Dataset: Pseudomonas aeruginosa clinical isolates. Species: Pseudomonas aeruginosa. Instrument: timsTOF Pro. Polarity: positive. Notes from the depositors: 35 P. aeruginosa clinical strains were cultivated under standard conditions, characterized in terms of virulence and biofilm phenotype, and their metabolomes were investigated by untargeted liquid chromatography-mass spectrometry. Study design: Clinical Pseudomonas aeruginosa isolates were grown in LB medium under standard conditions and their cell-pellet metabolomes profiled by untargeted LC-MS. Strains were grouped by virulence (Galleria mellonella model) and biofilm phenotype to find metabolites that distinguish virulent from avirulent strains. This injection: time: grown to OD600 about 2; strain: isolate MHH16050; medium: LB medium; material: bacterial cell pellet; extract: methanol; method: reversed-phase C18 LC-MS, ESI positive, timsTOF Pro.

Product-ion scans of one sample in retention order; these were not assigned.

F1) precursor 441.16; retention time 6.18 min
strong (>30%): 229.86 70.73
medium (5-30%): 86.62 183.02 212.87 133.21 185.03
weak (<5%): 230.87 72.72 210.93 71.72

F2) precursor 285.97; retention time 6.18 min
strong (>30%): 70.73 127.28
medium (5-30%): 228.91 129.28 84.62 72.73 110.39 86.62 155.09 173.01
weak (<5%): 71.72 82.61 120.32 56.83 130.27

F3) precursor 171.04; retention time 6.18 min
strong (>30%): 86.62 69.74 98.51 114.38
medium (5-30%): 143.20 126.29 171.04 97.49 96.52 55.81 96.48 57.84 75.68 87.57 45.92 69.70 107.40 125.28

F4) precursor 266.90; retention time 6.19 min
strong (>30%): 70.73 84.62 86.62 129.28
medium (5-30%): 84.58 169.01 110.39 74.69 56.83 69.74 81.61 72.73 83.61 68.73 120.32 87.61 55.84 156.08

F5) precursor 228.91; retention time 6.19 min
strong (>30%): 86.62 116.34 84.58 72.73 70.73
medium (5-30%): 118.34 182.98 69.74
weak (<5%): 55.84 56.83 87.61 117.34 85.58 141.20 210.89 57.83

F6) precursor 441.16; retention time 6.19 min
strong (>30%): 229.86 70.73
medium (5-30%): 183.02 86.62 230.87 212.86 185.03 133.21
weak (<5%): 210.93 71.72 72.73 184.02

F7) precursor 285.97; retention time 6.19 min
strong (>30%): 70.73 127.28
medium (5-30%): 155.09 228.91 86.62 84.62 72.72 71.72
weak (<5%): 129.28 229.91 173.01 132.26

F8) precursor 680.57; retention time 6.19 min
strong (>30%): 70.73 332.12 72.73
medium (5-30%): 244.82 184.95 102.44 243.87 333.13 234.84 180.94 157.09 86.62 84.58 198.89 432.02 244.87 148.11 314.02

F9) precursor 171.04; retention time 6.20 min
strong (>30%): 86.62 69.74 171.04 114.38 97.49
medium (5-30%): 98.52 67.74 126.29 130.17 143.20 95.47 55.85 103.39 170.99 56.80 87.61 143.14 70.74

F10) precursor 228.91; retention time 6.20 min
strong (>30%): 116.34 86.62 84.58 70.73
medium (5-30%): 72.73 118.34 182.98
weak (<5%): 117.34 69.74 56.83 87.61 141.19 55.84 169.03

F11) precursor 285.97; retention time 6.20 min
strong (>30%): 70.73 127.28
medium (5-30%): 155.09 228.91 86.62 84.62 72.73
weak (<5%): 129.28 173.01 71.72 128.27 183.02

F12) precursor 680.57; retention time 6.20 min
strong (>30%): 332.12 70.73 72.73
medium (5-30%): 184.95 244.82 102.44 180.94 157.09 234.84 243.87 333.13 148.11 84.58 216.85 314.02 244.87 198.89 344.19

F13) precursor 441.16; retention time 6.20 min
strong (>30%): 229.86 70.73
medium (5-30%): 183.02 86.62 230.87 212.87 133.21
weak (<5%): 210.93 185.03 120.32 72.73 69.74 71.72

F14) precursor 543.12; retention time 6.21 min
strong (>30%): 200.93 84.58 86.62 147.13 130.22 102.44 88.54 228.87 261.85
medium (5-30%): 70.73 156.10 74.69 141.20 180.94 201.93 153.08 243.87 136.17

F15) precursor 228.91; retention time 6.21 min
strong (>30%): 116.34 86.62
medium (5-30%): 84.58 70.73 72.73 118.34 182.98
weak (<5%): 117.34 87.61 69.74

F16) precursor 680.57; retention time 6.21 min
strong (>30%): 70.73 332.12 72.73
medium (5-30%): 184.96 244.82 102.44 333.13 234.84 180.94 198.89 157.09 84.58 216.85 148.11 243.87
weak (<5%): 226.82 130.22 314.02

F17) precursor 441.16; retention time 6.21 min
strong (>30%): 70.73 229.86
medium (5-30%): 183.02 86.62 230.87 212.87 210.93 133.21 71.72
weak (<5%): 72.73 184.02 185.03 110.39

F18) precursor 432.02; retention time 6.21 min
strong (>30%): 70.73 157.09
medium (5-30%): 184.96 86.62 228.87 226.86 72.73 60.79 102.44 84.58 344.22 314.02 182.98 198.92 84.62
weak (<5%): 187.92 129.28 56.83

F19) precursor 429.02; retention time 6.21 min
strong (>30%): 243.87 70.73
medium (5-30%): 147.13 86.62 84.58 157.13 244.87 130.22 226.86
weak (<5%): 184.99 71.72 84.62 101.46 129.28 148.13

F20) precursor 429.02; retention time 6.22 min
strong (>30%): 243.87 70.73
medium (5-30%): 147.13 157.13 86.62 244.87 226.86
weak (<5%): 130.22 184.99 84.58

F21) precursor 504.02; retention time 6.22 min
strong (>30%): 186.96 70.73 72.73
medium (5-30%): 187.96 216.85 198.88 297.97 86.62 125.28 84.58
weak (<5%): 74.65 74.69 84.62 285.96 126.25 188.94 55.84 71.72

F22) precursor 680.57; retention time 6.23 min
strong (>30%): 332.12 70.73
medium (5-30%): 244.82 184.95 72.73 333.13 234.84 102.44 180.94
weak (<5%): 84.58 198.89 157.09 314.02 344.19 216.85 148.11 332.14 116.34

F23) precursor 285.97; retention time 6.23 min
strong (>30%): 70.73 127.28
medium (5-30%): 228.91 155.09 86.62
weak (<5%): 71.72 128.27

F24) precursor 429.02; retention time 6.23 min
strong (>30%): 243.87 70.73 147.13
medium (5-30%): 86.62 157.13 130.22 244.87 84.58 184.99 226.86
weak (<5%): 71.72

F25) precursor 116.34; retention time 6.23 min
strong (>30%): 70.73
medium (5-30%): 71.72 55.84 68.62 71.13

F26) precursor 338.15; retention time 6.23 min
strong (>30%): 70.73 84.58 72.73
medium (5-30%): 110.39 102.44 130.22 56.83 60.79 198.89 55.84 83.61 86.62 226.82 84.62 244.82 155.10 216.85 148.11

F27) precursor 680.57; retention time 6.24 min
strong (>30%): 332.12 70.73
medium (5-30%): 244.82 184.96 72.73 333.13 234.84 102.44
weak (<5%): 180.94 116.34 157.09 344.19 198.89 314.02 216.85 148.11 84.58 245.82

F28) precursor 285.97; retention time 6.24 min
strong (>30%): 70.73 127.28
medium (5-30%): 155.09 228.91 86.62
weak (<5%): 71.72 128.27 84.62 229.91

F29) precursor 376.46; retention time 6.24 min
strong (>30%): 70.73 56.83 84.58 228.91 216.85 238.88 312.07
medium (5-30%): 86.62 180.98 125.27 153.12 102.44 132.26 216.87 313.08 199.89 180.94 70.69

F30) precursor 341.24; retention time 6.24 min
strong (>30%): 70.73 110.39
medium (5-30%): 86.62 84.58 265.88 323.07 155.10 147.13 243.91 111.39 130.22 83.61 228.91 129.28
weak (<5%): 93.51 72.73 101.46 115.37

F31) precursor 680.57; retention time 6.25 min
strong (>30%): 332.12 70.73
medium (5-30%): 244.82 184.96 72.73 333.13 234.84 102.44
weak (<5%): 344.19 157.09 314.02 180.94 332.14 198.89 84.58 216.85 116.34 226.82

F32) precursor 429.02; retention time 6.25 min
strong (>30%): 243.87 70.73
medium (5-30%): 147.13 86.62 157.13 244.87 130.22 226.86 84.58
weak (<5%): 184.99 71.72

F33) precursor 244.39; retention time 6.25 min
strong (>30%): 70.73
medium (5-30%): 84.62 120.32
weak (<5%): 71.72

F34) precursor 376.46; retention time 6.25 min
strong (>30%): 70.73 56.83 228.91 312.07 238.88 125.27 180.98
medium (5-30%): 86.62 216.85 84.58 153.12 135.22 216.87 313.08 293.99 199.89 102.44 120.29

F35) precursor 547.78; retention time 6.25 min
strong (>30%): 70.73 229.86 214.91 74.69
medium (5-30%): 119.33 84.58 331.13 316.08 86.62 101.46 212.86 230.87 140.17 285.97 155.09 215.91 198.92 201.92

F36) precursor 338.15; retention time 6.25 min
strong (>30%): 70.73 84.58 72.73
medium (5-30%): 102.44 130.22 110.39 60.79 198.89 216.85 56.83 86.62 244.82 180.94 148.11 226.82 84.62
weak (<5%): 71.72 83.61

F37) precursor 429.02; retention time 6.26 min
strong (>30%): 243.87 70.73
medium (5-30%): 147.13 157.13 244.87 86.62 226.86
weak (<5%): 184.99 130.22 84.58

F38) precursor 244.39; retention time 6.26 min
strong (>30%): 70.73
medium (5-30%): 84.62 120.32 71.72
weak (<5%): 77.64 130.25 56.83

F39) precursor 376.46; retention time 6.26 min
strong (>30%): 70.73 312.07 56.83 228.91 238.88
medium (5-30%): 125.27 180.98 86.62 153.12 266.89 135.22 244.84 216.85 84.58 71.72 199.89 216.87 313.08

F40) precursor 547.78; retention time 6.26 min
strong (>30%): 229.86 214.91 70.73 74.69
medium (5-30%): 331.13 119.33 316.08 84.58 86.62 140.17 215.91 101.46 230.87 198.92 298.00 194.90 529.46 317.09

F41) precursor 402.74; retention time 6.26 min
strong (>30%): 72.73 133.21 86.62 171.04
medium (5-30%): 231.88 129.28 70.73 69.74 157.09 87.57 73.72
weak (<5%): 288.95 269.94 214.88 143.20 224.92 74.65 134.20

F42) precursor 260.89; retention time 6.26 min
strong (>30%): 84.58 86.62 132.26
medium (5-30%): 130.22 56.83 197.93 150.10 104.42 167.02 70.73 133.18 61.75 212.87 84.62 85.58 129.28
weak (<5%): 243.86 120.32

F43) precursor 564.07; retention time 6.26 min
strong (>30%): 72.73 343.20 213.89 86.62
medium (5-30%): 102.44 84.58 243.83 87.57 214.91 106.40 70.73 127.28 196.91 326.07 169.03 218.90 344.21 215.87

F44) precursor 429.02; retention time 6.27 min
strong (>30%): 243.87 70.73
medium (5-30%): 147.13 157.13 244.87 86.62 226.86 130.22
weak (<5%): 184.99 84.58

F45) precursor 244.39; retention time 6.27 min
strong (>30%): 70.73
medium (5-30%): 84.62 120.32
weak (<5%): 71.72 103.43

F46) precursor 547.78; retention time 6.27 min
strong (>30%): 214.91 229.86 70.73 74.69
medium (5-30%): 119.33 84.58 316.08 331.13 140.17 86.62 215.91 230.87 101.46 198.92 529.46
weak (<5%): 194.90 298.00 153.12

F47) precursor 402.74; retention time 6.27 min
strong (>30%): 72.73 133.21 86.62 171.04
medium (5-30%): 129.28 157.09 231.88 55.84 74.65 69.74 73.72
weak (<5%): 214.88 87.57 87.61 288.95 172.03 143.20 134.20

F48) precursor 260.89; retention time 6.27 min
strong (>30%): 84.58 86.62 132.26
medium (5-30%): 130.22 197.93 150.10 56.83 167.02 133.18 70.73 104.42 102.44 243.86 61.75 84.62
weak (<5%): 212.86 142.14 129.28

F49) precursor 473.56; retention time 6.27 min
strong (>30%): 70.73 84.58 228.87 180.98 102.44 207.90 455.32 208.88 83.61
medium (5-30%): 182.98 72.73 180.00 355.27 118.34 338.14 246.87 456.33 86.62

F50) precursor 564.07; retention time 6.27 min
strong (>30%): 72.73 213.90 343.20 86.62
medium (5-30%): 243.84 102.44 87.57 84.58 357.30 127.28 344.21 326.08 411.81 196.91 242.88 55.84 106.40 70.73

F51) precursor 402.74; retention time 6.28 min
strong (>30%): 72.73 133.21 86.62 171.04
medium (5-30%): 231.88 157.09 129.28 214.88
weak (<5%): 172.04 288.95 73.72 69.74 269.94 134.20 143.20 74.65 87.57 87.61

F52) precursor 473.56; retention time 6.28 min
strong (>30%): 70.73 84.58 102.44 180.98 83.61 228.87 455.31 207.90
medium (5-30%): 208.88 182.98 72.73 180.00 118.34 456.33 355.27 246.87 71.72 338.14

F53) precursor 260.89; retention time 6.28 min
strong (>30%): 84.58 86.62
medium (5-30%): 132.26 130.22 150.10 56.83 197.93 133.18 87.61 104.42 167.03 243.86 142.14
weak (<5%): 70.73 61.75 129.28 212.86 169.02

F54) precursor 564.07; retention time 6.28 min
strong (>30%): 72.73 213.89 343.20 86.62
medium (5-30%): 243.83 102.44 87.57 106.40 84.58 214.91 169.03 218.90 196.91 326.08 127.28 357.30 411.82 242.88

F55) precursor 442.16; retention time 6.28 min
strong (>30%): 70.73 226.86 169.07 196.95
medium (5-30%): 116.34 326.11 229.86 72.73 84.58 170.06
weak (<5%): 71.72 244.85 197.95 86.62 227.86 228.87 442.16 327.12

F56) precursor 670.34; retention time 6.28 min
strong (>30%): 216.85 188.94 102.44 86.62 126.25 415.78 433.99 84.58 346.18 60.79
medium (5-30%): 530.42 144.14 171.00 200.93 173.04 154.06 312.03 416.79

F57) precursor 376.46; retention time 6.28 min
strong (>30%): 228.91 70.73 312.07 238.88 56.83 180.98
medium (5-30%): 266.89 125.28 216.87 244.84 153.12 199.89 86.62 120.29 240.90 294.00 135.23 229.91

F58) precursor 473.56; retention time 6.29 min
strong (>30%): 70.73 84.58 102.44 455.31 228.87 180.98 83.61 208.88
medium (5-30%): 207.90 182.98 72.72 180.00 338.14 246.87 118.34 226.86 229.87 355.27

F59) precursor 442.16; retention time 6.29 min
strong (>30%): 70.73 169.07 226.86 196.95
medium (5-30%): 116.34 326.11 72.73 229.86 84.58
weak (<5%): 244.86 197.95 228.87 86.62 227.86 170.06 71.72 102.44

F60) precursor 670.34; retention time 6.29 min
strong (>30%): 216.85 188.93 86.62 126.25 102.44 415.78 84.58 60.79 433.99 154.06 171.00 87.57 530.42
medium (5-30%): 200.93 346.18 144.14 416.79 173.04

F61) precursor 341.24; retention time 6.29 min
strong (>30%): 70.73 110.39
medium (5-30%): 84.62 86.62 84.58 243.87 243.91 324.06 156.08 266.86 266.89 226.85 83.61
weak (<5%): 228.91 147.17 129.28 248.84 81.61

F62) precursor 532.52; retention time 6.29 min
strong (>30%): 72.73 86.62 260.87 70.73 243.83 130.22 147.13 171.04
medium (5-30%): 129.28 136.17 84.58 84.62 243.87 384.56 87.57 55.84 532.52 69.74

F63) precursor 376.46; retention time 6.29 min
strong (>30%): 228.91 70.73 238.88 312.07 56.83 180.98
medium (5-30%): 125.28 216.87 266.89 86.62 153.12 244.84 199.89 135.22 120.29 313.08 293.99 229.91

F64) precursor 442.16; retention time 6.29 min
strong (>30%): 70.73 169.07 226.86 196.95
medium (5-30%): 116.34 326.11 72.73 84.58 227.86
weak (<5%): 229.86 228.87 244.86 71.72 170.06 86.62 197.95 200.93 102.44

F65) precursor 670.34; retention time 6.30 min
strong (>30%): 102.44 216.85 126.25 188.93 86.62 84.58 415.78 433.99 60.79 530.42 154.06 346.18
medium (5-30%): 144.14 171.00 200.93 173.04 198.89 520.27

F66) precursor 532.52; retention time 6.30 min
strong (>30%): 72.73 86.62 260.87 243.83 147.13
medium (5-30%): 130.22 70.73 129.28 84.58 243.87 171.04 136.17 269.94 184.92 384.56 84.62 226.82 157.09

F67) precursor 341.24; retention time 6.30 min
strong (>30%): 70.73 110.39
medium (5-30%): 243.91 86.62 72.73 156.08 84.58 129.28 155.10 71.72
weak (<5%): 147.13 130.23 84.62 111.39 304.98 93.51 120.32 82.62

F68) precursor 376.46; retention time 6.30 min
strong (>30%): 228.91 238.88 70.73 312.07 56.83 180.98
medium (5-30%): 125.28 216.87 266.89 153.12 86.62 244.84 120.29 293.99 229.91 199.89 313.08 240.90

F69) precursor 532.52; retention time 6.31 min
strong (>30%): 86.62 72.73 260.87 243.83 70.73
medium (5-30%): 147.13 129.28 130.22 136.17 184.92 171.04 84.58 243.87 269.94 84.62 213.89 157.09 133.21

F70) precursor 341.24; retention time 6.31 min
strong (>30%): 70.73 110.39
medium (5-30%): 86.62 84.62 84.58 243.91 147.17 72.73 83.61 283.92 129.28 130.23 324.06 155.10 101.46 130.22
weak (<5%): 265.88 111.37

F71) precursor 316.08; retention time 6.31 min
strong (>30%): 70.73 228.91 157.09
medium (5-30%): 86.62 84.58 60.79 84.62 72.73 184.96 229.91 110.39 56.83 71.72 102.44 136.20
weak (<5%): 69.74 98.48 130.23

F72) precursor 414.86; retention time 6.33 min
strong (>30%): 243.87 70.73 86.62
medium (5-30%): 147.13 143.20 130.22 84.58 244.88 226.86 118.34
weak (<5%): 110.39 129.28 84.62 72.73 197.94 74.69 133.21 171.04

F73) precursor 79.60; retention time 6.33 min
strong (>30%): 64.71 79.60
medium (5-30%): 49.81 47.85 63.71 61.75 62.75
weak (<5%): 61.71 79.57

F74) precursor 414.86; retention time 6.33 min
strong (>30%): 243.87 70.73
medium (5-30%): 147.13 86.62 143.20 244.87 130.22
weak (<5%): 84.58 226.86 84.62 171.04 72.73 71.72 110.39 129.28
